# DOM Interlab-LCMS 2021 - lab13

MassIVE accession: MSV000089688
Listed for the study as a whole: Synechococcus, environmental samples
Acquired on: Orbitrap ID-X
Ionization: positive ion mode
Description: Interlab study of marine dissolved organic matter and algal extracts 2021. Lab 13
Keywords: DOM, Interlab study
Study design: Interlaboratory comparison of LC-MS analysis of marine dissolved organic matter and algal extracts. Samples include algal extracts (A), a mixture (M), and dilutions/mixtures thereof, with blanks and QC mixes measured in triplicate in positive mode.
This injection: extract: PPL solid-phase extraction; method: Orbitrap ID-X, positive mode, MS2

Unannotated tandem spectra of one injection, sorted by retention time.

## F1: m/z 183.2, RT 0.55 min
strong (>30%): 114.1 132.1
medium (5-30%): 57.0 73.0 91.0 119.1 142.1 155.1 160.1
weak (<5%): 123.2

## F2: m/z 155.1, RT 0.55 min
strong (>30%): 73.0 91.0 114.1
medium (5-30%): 109.1 132.1 155.3
weak (<5%): 67.1 73.1 81.2 114.2

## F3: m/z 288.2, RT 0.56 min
strong (>30%): 227.1
medium (5-30%): 209.1 237.1 250.2 255.1 265.1 283.2
weak (<5%): 173.5 181.1 199.1

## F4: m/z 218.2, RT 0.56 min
strong (>30%): 115.1 177.1
medium (5-30%): 56.0 97.1 105.1 133.1 136.1 149.1 151.2 195.2

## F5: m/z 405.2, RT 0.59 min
strong (>30%): 173.5 309.1 310.1 337.1 382.2
medium (5-30%): 282.1 292.1 319.1 327.1 355.2

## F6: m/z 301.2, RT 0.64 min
strong (>30%): 209.1 237.1
medium (5-30%): 191.1 219.1 227.1 232.1 255.1 260.2
weak (<5%): 173.5 254.1

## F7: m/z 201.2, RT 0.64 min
strong (>30%): 132.1 150.1
medium (5-30%): 114.1 116.1 134.1 160.1 173.2 178.2
weak (<5%): 73.0 155.1

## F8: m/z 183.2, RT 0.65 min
strong (>30%): 114.1
medium (5-30%): 57.0 73.0 91.0 119.1 132.1 142.1 160.1
weak (<5%): 98.1 123.2

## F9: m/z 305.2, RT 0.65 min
strong (>30%): 192.1 254.1
medium (5-30%): 164.0 174.0 182.1 227.1 259.1 277.2 282.2 283.2

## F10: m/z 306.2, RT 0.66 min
strong (>30%): 209.1 265.1
medium (5-30%): 137.2 173.5 191.1 227.1 237.1 247.1 255.1 283.2

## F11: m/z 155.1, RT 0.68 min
strong (>30%): 73.0 91.0 114.1 132.1
medium (5-30%): 109.1 155.1
weak (<5%): 67.1 114.2 150.1 155.3

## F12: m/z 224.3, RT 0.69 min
strong (>30%): 114.1 142.1
medium (5-30%): 57.0 73.0 93.2 98.1 132.1 160.1 224.4
weak (<5%): 165.2

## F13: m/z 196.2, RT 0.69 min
strong (>30%): 73.0 114.1
medium (5-30%): 91.0 132.1
weak (<5%): 109.1 155.1

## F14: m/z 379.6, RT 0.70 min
strong (>30%): 201.2 219.2 232.3 250.3 321.3
medium (5-30%): 220.2 251.3 315.3 316.3 333.3

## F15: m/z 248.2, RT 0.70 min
strong (>30%): 225.2
medium (5-30%): 197.1 248.2
weak (<5%): 84.2 225.2 243.2 248.4 248.5

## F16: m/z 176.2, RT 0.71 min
strong (>30%): 97.1 107.1 125.1 148.2 158.2
medium (5-30%): 79.1 120.1 138.2 166.2 176.2

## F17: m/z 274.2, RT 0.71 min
strong (>30%): 85.0 217.2 235.2
medium (5-30%): 103.1 179.1 189.1 199.1 211.2 225.2 235.2

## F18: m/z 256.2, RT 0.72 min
strong (>30%): 195.1 251.2
medium (5-30%): 85.0 133.0 159.1 177.1 193.2 210.2 223.2 233.2

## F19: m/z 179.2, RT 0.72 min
strong (>30%): 179.2
medium (5-30%): 138.2 161.2
weak (<5%): 57.0 65.1 115.1 118.2 120.1 136.2 143.2

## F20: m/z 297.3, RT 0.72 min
strong (>30%): 177.1 233.2
medium (5-30%): 85.0 159.1 187.1 195.1 205.1 215.1 223.2 251.2

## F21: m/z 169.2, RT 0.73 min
strong (>30%): 118.2 128.1 136.2 146.2 164.2
medium (5-30%): 87.1 100.1 105.1 151.2 169.2

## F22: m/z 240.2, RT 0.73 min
strong (>30%): 85.0 217.2 235.2
medium (5-30%): 103.1 130.1 161.1 189.1 207.2 240.4 240.4

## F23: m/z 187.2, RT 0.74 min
strong (>30%): 118.2 136.2 146.2 164.2
medium (5-30%): 128.1 159.2 169.2
weak (<5%): 100.1 105.1 141.2

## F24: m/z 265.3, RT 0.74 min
strong (>30%): 201.2 219.2
medium (5-30%): 122.2 173.1 191.2 220.2 242.2
weak (<5%): 163.2 183.1 224.2

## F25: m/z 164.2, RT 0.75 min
strong (>30%): 100.1 118.2
medium (5-30%): 59.1 82.1 123.2 136.2 141.2 164.3
weak (<5%): 77.1 146.2

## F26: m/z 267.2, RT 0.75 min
strong (>30%): 91.1 203.2 221.2 267.4 267.4
medium (5-30%): 104.2 173.5 175.1 193.2 226.2

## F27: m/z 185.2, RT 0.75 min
strong (>30%): 85.0
medium (5-30%): 103.1 121.1 126.1 144.1 162.2
weak (<5%): 57.0 116.1 134.1 185.3

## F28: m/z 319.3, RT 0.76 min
strong (>30%): 91.1 165.1 205.2
medium (5-30%): 81.0 251.2 319.4 319.5 319.5
weak (<5%): 173.5 269.2

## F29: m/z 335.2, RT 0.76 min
strong (>30%): 91.1 165.1 199.2 335.4
medium (5-30%): 81.0 83.0 221.2 267.2 277.4 335.5

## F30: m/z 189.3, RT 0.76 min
strong (>30%): 60.1 70.1 130.2 148.2 148.2 189.3
medium (5-30%): 120.2 166.2 172.3 189.3

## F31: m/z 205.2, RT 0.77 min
strong (>30%): 91.1 118.2 146.2 187.3
medium (5-30%): 100.1 125.2 128.1 136.2 159.2 205.3

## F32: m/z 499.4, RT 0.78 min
strong (>30%): 363.4 439.6
medium (5-30%): 81.0 83.0 257.1 364.4 379.4 431.4 441.6 453.4

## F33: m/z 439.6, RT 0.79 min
strong (>30%): 439.6
medium (5-30%): 277.4
weak (<5%): 81.0 165.1 278.4 363.4 379.4

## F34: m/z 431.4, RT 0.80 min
strong (>30%): 81.0 363.4
medium (5-30%): 83.0 197.1 199.1 255.1 257.1 364.4
weak (<5%): 139.0 395.4

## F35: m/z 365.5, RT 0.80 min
strong (>30%): 365.5
medium (5-30%): 365.4
weak (<5%): 81.0 165.1 173.5 203.3 307.2 347.4 365.6 365.6

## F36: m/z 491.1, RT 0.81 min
strong (>30%): 81.0 363.4
medium (5-30%): 83.0 165.1 197.1 255.1 257.1 307.2 365.4 455.4

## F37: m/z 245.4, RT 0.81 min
strong (>30%): 186.3 245.4
medium (5-30%): 137.2 209.3 230.3
weak (<5%): 72.2 150.2 151.2 184.3 199.3

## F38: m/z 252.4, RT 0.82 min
strong (>30%): 104.2 252.4
medium (5-30%): 132.2 252.4
weak (<5%): 60.1 73.1 86.2 252.4

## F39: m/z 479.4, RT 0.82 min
strong (>30%): 363.4
medium (5-30%): 165.1 347.5 364.4 479.6 479.7
weak (<5%): 225.1 363.5

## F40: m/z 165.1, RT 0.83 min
strong (>30%): 165.1 165.2 165.3 165.3
medium (5-30%): 63.1 100.1 101.1 103.1 137.2 165.3

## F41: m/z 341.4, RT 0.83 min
strong (>30%): 115.2 231.2 341.4
medium (5-30%): 149.2 213.2 249.3
weak (<5%): 116.2 147.1

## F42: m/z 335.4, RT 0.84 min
strong (>30%): 75.1 93.1 191.2 277.4 335.4
medium (5-30%): 109.1 127.2 209.2 265.3 335.5

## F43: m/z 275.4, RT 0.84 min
strong (>30%): 275.4
medium (5-30%): 200.3 229.3 260.4
weak (<5%): 152.2 167.2 211.3 213.3 227.3 228.3

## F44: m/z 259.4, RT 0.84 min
strong (>30%): 184.3 185.3 214.3 245.4
medium (5-30%): 152.2 164.3 186.3 213.3 224.3 244.3

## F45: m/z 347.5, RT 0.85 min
strong (>30%): 347.5
medium (5-30%): 211.3 255.4 288.4 314.4
weak (<5%): 186.3 269.4 270.4 282.4 332.5

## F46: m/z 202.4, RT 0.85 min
strong (>30%): 102.2 202.4
medium (5-30%): 62.1 85.1
weak (<5%): 57.1 81.2 84.2 123.2 146.3

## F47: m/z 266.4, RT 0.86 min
strong (>30%): 266.4
medium (5-30%): 57.1 73.1 103.1
weak (<5%): 60.1 75.1 101.2 104.2 175.2 266.4

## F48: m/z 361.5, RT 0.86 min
strong (>30%): 361.5
medium (5-30%): 269.4 296.4 328.5 346.5
weak (<5%): 184.3 244.3 268.4 297.4 315.4

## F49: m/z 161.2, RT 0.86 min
strong (>30%): 71.1 99.1 161.2
medium (5-30%): 61.1 138.2
weak (<5%): 69.1

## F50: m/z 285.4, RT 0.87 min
strong (>30%): 285.4
medium (5-30%): 197.3 224.3 225.3 226.4 239.3 239.4 252.4 270.4
weak (<5%): 195.3

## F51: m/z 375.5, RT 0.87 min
strong (>30%): 375.5
medium (5-30%): 310.4 316.4 331.5
weak (<5%): 244.3 256.4 257.4 311.4 342.5 360.5

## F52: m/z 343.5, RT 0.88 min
strong (>30%): 343.5
medium (5-30%): 85.1 255.4 282.4 283.4 297.4 297.4 310.4 328.5
weak (<5%): 115.2

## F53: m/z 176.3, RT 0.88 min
strong (>30%): 84.1 116.2 117.2 176.3
medium (5-30%): 56.1 85.1 98.2 102.2 144.2 176.3

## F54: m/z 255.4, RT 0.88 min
strong (>30%): 57.1 61.1 73.1 75.1 85.1 91.1 93.1 97.1 255.4
medium (5-30%): 145.2

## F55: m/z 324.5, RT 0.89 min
strong (>30%): 85.1 130.2 292.4 306.5 324.5
medium (5-30%): 87.1 97.1 160.3 324.5 324.5

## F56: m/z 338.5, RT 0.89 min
strong (>30%): 160.3 174.3 338.5
medium (5-30%): 74.1 85.1 88.2 93.1 118.2 306.5 338.5

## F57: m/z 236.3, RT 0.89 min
strong (>30%): 236.4 236.4
medium (5-30%): 58.1 84.1 126.2 138.2 144.2 236.3 236.3 236.4

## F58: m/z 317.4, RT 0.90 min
strong (>30%): 317.4 317.5
medium (5-30%): 198.3 199.3 258.4 277.4 302.4 317.4 317.5
weak (<5%): 244.3

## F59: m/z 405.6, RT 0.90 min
strong (>30%): 387.5 405.6
medium (5-30%): 173.5 174.3 255.4 259.4 357.5 372.5 405.5 405.6

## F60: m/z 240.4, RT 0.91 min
strong (>30%): 240.3 240.4 240.4
medium (5-30%): 114.1 130.1 158.1 180.3 222.3 240.4 240.4
